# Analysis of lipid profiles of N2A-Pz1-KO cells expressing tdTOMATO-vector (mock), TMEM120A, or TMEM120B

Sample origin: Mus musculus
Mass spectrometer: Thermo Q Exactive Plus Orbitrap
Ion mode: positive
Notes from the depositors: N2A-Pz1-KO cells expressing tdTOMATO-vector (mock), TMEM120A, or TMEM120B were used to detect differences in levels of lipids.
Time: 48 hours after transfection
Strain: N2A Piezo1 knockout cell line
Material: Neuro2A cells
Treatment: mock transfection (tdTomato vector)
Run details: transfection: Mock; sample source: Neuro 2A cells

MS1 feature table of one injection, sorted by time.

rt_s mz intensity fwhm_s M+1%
646 398.3258 1.4e5 21 -
646 636.4225 7.4e4 17 34
646 405.2777 7.2e4 11 -
646 615.9560 2.2e5 9 -
646 710.4958 1.1e5 17 41
647 339.2888 4.4e5 15 22
647 582.5083 2.5e5 11 41
647 656.5297 2.1e5 11 -
647 307.2263 1.8e5 10 20
647 402.3572 1.6e5 11 -
647 358.3097 1.3e5 11 -
647 526.4459 8.1e4 12 -
647 568.4927 3.3e5 11 38
647 417.3355 1.6e5 12 30
647 382.3730 9.5e4 12 -
648 331.2237 3.7e5 11 21
648 308.2339 2.3e5 11 -
648 449.3615 1.8e5 10 37
648 662.4016 8.6e4 11 -
648 498.4147 7.2e4 7 -
648 593.4412 3.3e5 9 26
648 452.3734 1.0e5 13 35
649 439.3194 5.4e5 11 22
649 466.3286 2.7e5 10 28
649 457.3294 2.4e5 13 -
649 434.3639 2.2e5 10 28
649 438.3230 1.4e5 11 23
650 478.4459 6.4e5 9 27
650 429.2970 2.2e5 12 27
650 504.4422 1.7e5 9 33
650 464.4303 1.2e5 9 32
650 493.4649 1.1e5 11 -
650 399.3256 8.4e4 11 -
650 518.4575 8.1e4 13 34
651 612.5036 2.5e5 11 -
651 462.3952 1.1e5 10 28
651 492.4615 3.3e5 11 -
651 556.3366 2.4e5 21 28
651 490.3262 2.0e5 11 22
651 450.4146 9.1e4 12 -
651 360.3465 8.1e4 11 -
651 1124.8230 7.2e4 10 103
652 682.5007 3.2e5 11 -
652 571.4282 2.8e5 12 73
652 422.3831 5.4e5 12 28
653 536.4067 7.8e4 13 33
653 613.5069 8.1e4 10 -
654 442.3365 8.2e4 12 -
654 683.5042 1.2e5 12 -
654 383.3302 8.6e4 13 35
655 549.4153 3.0e5 10 57
655 441.3332 2.1e5 12 -
655 475.4373 9.7e4 10 -
655 1080.7969 9.5e4 9 63
655 323.2942 8.8e4 7 29
655 506.4564 7.7e4 13 -
655 518.4411 7.2e4 11 -
656 436.3780 3.1e5 12 29
656 448.3624 1.7e5 11 -
656 424.2816 9.4e4 11 36
656 464.4092 7.9e4 12 41
657 488.4497 4.4e5 10 18
657 554.3389 1.3e5 10 37
657 453.2181 1.2e5 13 -
657 385.2940 7.1e4 11 27
658 568.4776 2.3e5 11 33
658 402.3209 2.8e5 11 25
658 527.4022 2.8e5 10 60
658 1036.7708 1.3e5 10 -
659 386.3986 1.7e5 10 -
659 355.2836 8.3e4 12 -
659 323.2939 7.8e4 8 -
659 504.4616 9.4e4 13 31
660 692.4850 6.1e5 11 38
660 725.5147 2.5e5 10 -
660 407.2764 2.3e5 11 24
660 746.4931 1.3e5 12 45
660 540.3231 1.3e5 15 37
660 1037.7741 8.4e4 9 29
660 462.4145 2.0e5 12 31
660 465.3351 1.1e5 12 30
661 378.3571 2.8e5 13 -
661 448.4353 9.1e4 12 31
661 583.3791 7.1e4 10 -
661 706.5011 8.0e4 21 -
662 708.5166 8.7e4 14 45
662 664.4537 7.1e4 13 44
662 582.3758 1.7e5 12 -
662 992.7444 1.6e5 9 53
662 319.2238 7.5e4 12 -
662 343.2028 7.1e4 9 -
663 352.2322 2.1e5 11 -
663 505.3890 1.8e5 12 69
663 664.4902 1.2e5 20 -
664 325.2108 6.1e5 12 20
664 349.2105 1.2e5 11 -
664 304.2322 7.6e4 9 -
665 524.4515 2.2e5 11 30
665 407.2139 1.1e5 13 -
665 303.2289 3.6e5 10 -
665 577.1703 9.6e4 12 37
666 948.7180 1.9e5 11 -
666 354.2689 7.9e4 11 -
666 328.3204 3.1e5 12 26
667 305.2442 1.3e5 9 20
667 708.4799 2.0e5 11 39
667 608.3914 1.6e5 15 -
667 483.3758 1.3e5 12 20
667 300.2892 1.3e5 11 -
667 949.7215 1.1e5 11 30
668 400.3415 1.4e5 16 20
668 383.3142 7.4e4 18 -
669 751.5301 1.6e5 15 21
669 483.8777 8.3e4 12 32
669 718.5004 3.4e5 12 43
669 412.3107 1.5e5 12 -
669 405.2969 1.3e5 14 24
669 560.3703 1.2e5 19 -
670 432.3870 2.6e5 12 -
670 904.6916 2.3e5 10 53
670 574.3836 1.6e5 11 -
670 366.2861 7.4e4 19 -
670 750.5268 3.1e5 24 -
670 364.2862 7.7e4 10 -
671 360.3275 3.1e5 18 31
671 459.4148 2.8e5 11 33
671 353.3042 2.7e5 12 25
671 417.3676 1.4e5 11 27
671 461.3627 1.1e5 10 66
671 409.2896 8.8e4 10 -
671 359.3306 7.1e4 12 -
671 411.3073 6.6e5 12 -
671 488.4496 3.8e5 12 20
671 480.4251 2.1e5 11 35
671 388.3414 1.2e5 11 -
671 403.3416 8.2e4 11 -
671 378.3378 8.2e4 12 -
671 421.2892 7.6e4 10 -
672 362.3621 6.8e5 12 24
672 724.5111 5.7e5 16 -
672 355.2601 2.6e5 12 25
672 348.3464 1.6e5 12 -
672 377.3364 1.2e5 11 -
672 445.3993 7.8e4 14 26
673 383.2932 2.1e5 12 -
673 562.3495 7.2e4 12 -
674 329.3521 3.9e5 12 21
674 622.5735 2.4e5 8 44
674 371.3989 9.8e4 10 -
675 860.6654 3.0e5 12 49
675 405.3568 1.1e5 12 -
675 427.3387 2.5e5 10 26
676 510.3548 2.3e5 12 28
676 483.3462 1.3e5 12 33
676 439.3494 7.4e4 9 -
677 578.4172 5.5e5 16 32
678 580.3341 1.2e5 21 -
679 816.6393 3.4e5 11 -
680 400.4142 1.0e5 11 34
680 528.4769 7.7e4 17 -
680 817.6427 1.4e5 12 34
681 353.2444 3.7e5 17 30
681 600.3991 1.3e5 13 33
681 972.4713 1.1e5 8 68
681 383.3512 8.2e4 13 -
681 376.3052 7.4e4 13 -
682 365.2829 3.0e5 19 -
682 351.3225 1.4e5 12 -
682 374.3622 1.0e5 12 -
682 449.3019 8.1e4 13 -
682 388.3777 3.7e5 11 25
682 458.3985 2.4e5 24 -
682 902.3933 1.7e5 12 67
682 777.5825 7.4e4 13 -
683 907.3485 1.1e5 10 66
683 414.3743 8.6e4 10 31
683 772.5088 8.3e4 8 37
683 410.3127 7.6e4 10 -
683 391.2982 3.6e5 8 -
683 375.1561 3.1e5 19 25
683 734.4955 2.8e5 14 43
683 383.3623 1.5e5 10 30
683 756.4774 7.5e4 9 -
684 710.5320 3.7e5 10 -
684 732.5141 2.3e5 8 -
684 885.3663 1.5e5 10 54
684 774.5631 1.4e5 10 -
684 385.3464 1.4e5 9 31
684 432.3676 1.4e5 12 -
684 372.2924 1.3e5 9 25
684 459.4021 9.8e4 15 -
684 688.4988 8.2e4 12 -
684 386.3429 4.9e5 9 22
684 772.6132 4.1e5 10 48
684 776.5793 1.4e5 14 -
684 417.3357 1.2e5 19 -
684 302.2143 1.2e5 10 -
684 320.2917 7.1e4 8 -
685 332.2918 5.0e5 10 -
685 365.1354 2.2e5 20 -
